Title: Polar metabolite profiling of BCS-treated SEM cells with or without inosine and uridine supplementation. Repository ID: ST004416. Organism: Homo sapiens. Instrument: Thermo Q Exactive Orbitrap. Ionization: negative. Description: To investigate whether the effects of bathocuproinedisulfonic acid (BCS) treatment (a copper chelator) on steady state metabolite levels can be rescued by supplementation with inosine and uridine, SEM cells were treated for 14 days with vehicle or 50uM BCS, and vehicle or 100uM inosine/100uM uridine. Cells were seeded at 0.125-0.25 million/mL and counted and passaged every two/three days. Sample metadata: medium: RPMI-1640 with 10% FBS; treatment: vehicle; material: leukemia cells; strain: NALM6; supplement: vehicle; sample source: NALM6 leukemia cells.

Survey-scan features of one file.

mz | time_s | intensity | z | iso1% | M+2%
412.078 | 403 | 1.1e5 | - | - | -
449.074 | 404 | 4.8e5 | - | - | -
394.068 | 404 | 4.0e5 | - | - | -
399.095 | 404 | 2.9e5 | - | - | -
380.064 | 404 | 2.2e5 | - | - | -
263.041 | 404 | 2.0e5 | - | - | -
354.057 | 404 | 1.7e5 | - | - | -
267.072 | 404 | 1.7e5 | - | - | -
171.104 | 404 | 1.0e5 | - | - | -
115.041 | 404 | 9.2e4 | - | - | -
87.009 | 405 | 1.6e6 | - | - | -
365.053 | 405 | 1.1e6 | 1 | 13 | -
378.048 | 405 | 4.3e5 | - | - | -
323.079 | 405 | 2.8e5 | - | - | -
387.079 | 405 | 1.4e5 | - | - | -
96.977 | 405 | 1.2e5 | - | - | -
359.048 | 405 | 1.0e5 | - | - | -
277.037 | 406 | 9.9e5 | - | - | -
338.078 | 406 | 7.4e5 | - | - | -
364.057 | 406 | 3.3e5 | - | - | -
351.074 | 406 | 2.6e5 | - | - | -
383.064 | 406 | 2.2e5 | - | - | -
144.008 | 406 | 1.4e5 | - | - | -
478.072 | 406 | 1.2e5 | - | - | -
202.037 | 406 | 9.4e4 | - | - | -
249.043 | 407 | 1.2e6 | 1 | 11 | -
366.073 | 407 | 1.0e6 | - | - | -
112.989 | 407 | 8.1e5 | - | - | -
369.085 | 407 | 5.6e5 | - | - | -
233.048 | 407 | 2.9e5 | - | - | -
248.046 | 407 | 2.4e5 | - | - | -
239.004 | 407 | 1.5e5 | - | - | -
198.005 | 407 | 1.1e5 | - | - | -
664.119 | 409 | 3.0e5 | - | - | -
284.268 | 409 | 1.4e5 | - | - | -
81.046 | 409 | 1.4e5 | - | - | -
87.009 | 410 | 1.4e6 | - | - | -
322.994 | 410 | 3.2e5 | - | - | -
326.188 | 410 | 2.6e5 | - | - | -
336.327 | 410 | 1.3e5 | - | - | -
396.970 | 411 | 1.7e6 | - | - | -
275.979 | 411 | 1.5e6 | - | - | -
273.976 | 411 | 1.2e6 | - | - | -
303.974 | 411 | 8.1e5 | - | - | -
232.974 | 411 | 6.8e5 | - | - | -
193.009 | 411 | 5.8e5 | - | - | -
277.943 | 411 | 5.7e5 | - | - | -
146.047 | 411 | 5.6e5 | - | - | -
184.962 | 411 | 4.8e5 | - | - | -
245.972 | 411 | 4.8e5 | - | - | -
141.021 | 411 | 4.2e5 | - | - | -
106.997 | 411 | 3.8e5 | - | - | -
101.005 | 411 | 3.6e5 | - | - | -
246.047 | 411 | 3.2e5 | - | - | -
422.996 | 411 | 3.1e5 | - | - | -
98.025 | 411 | 2.9e5 | - | - | -
264.061 | 411 | 2.8e5 | - | - | -
362.053 | 411 | 2.7e5 | - | - | -
185.970 | 411 | 2.7e5 | - | - | -
276.041 | 411 | 2.6e5 | - | - | -
352.069 | 411 | 2.1e5 | - | - | -
435.078 | 411 | 1.7e5 | - | - | -
365.043 | 411 | 1.7e5 | - | - | -
381.067 | 411 | 1.4e5 | - | - | -
343.034 | 411 | 1.2e5 | - | - | -
308.066 | 412 | 1.7e6 | - | - | -
211.002 | 412 | 1.1e6 | - | - | -
212.076 | 412 | 4.3e5 | - | - | -
279.069 | 412 | 3.9e5 | - | - | -
135.020 | 412 | 2.7e5 | - | - | -
201.053 | 412 | 2.1e5 | - | - | -
163.018 | 413 | 1.3e6 | - | - | -
316.991 | 413 | 9.2e5 | - | - | -
162.970 | 413 | 5.4e5 | - | - | -
135.024 | 413 | 5.1e5 | - | - | -
163.016 | 413 | 5.0e5 | - | - | -
329.073 | 413 | 3.3e5 | - | - | -
315.033 | 413 | 3.1e5 | - | - | -
185.008 | 413 | 2.6e5 | - | - | -
397.008 | 413 | 2.0e5 | - | - | -
203.038 | 413 | 1.8e5 | - | - | -
129.094 | 413 | 1.6e5 | - | - | -
129.057 | 413 | 1.2e5 | - | - | -
299.062 | 414 | 8.2e5 | - | - | -
313.023 | 414 | 6.8e5 | - | - | -
339.200 | 414 | 6.2e5 | - | - | -
105.009 | 414 | 4.4e5 | - | - | -
103.000 | 414 | 4.3e5 | - | - | -
293.176 | 414 | 4.3e5 | - | - | -
371.029 | 414 | 2.9e5 | - | - | -
558.998 | 414 | 2.9e5 | - | - | -
189.022 | 414 | 2.6e5 | - | - | -
338.051 | 414 | 2.5e5 | - | - | -
312.172 | 414 | 2.4e5 | - | - | -
85.004 | 414 | 2.2e5 | - | - | -
86.025 | 414 | 2.1e5 | - | - | -
363.094 | 414 | 1.5e5 | - | - | -
487.039 | 416 | 7.9e5 | - | - | -
283.264 | 416 | 5.6e5 | 1 | 27 | -
163.035 | 416 | 5.4e5 | - | - | -
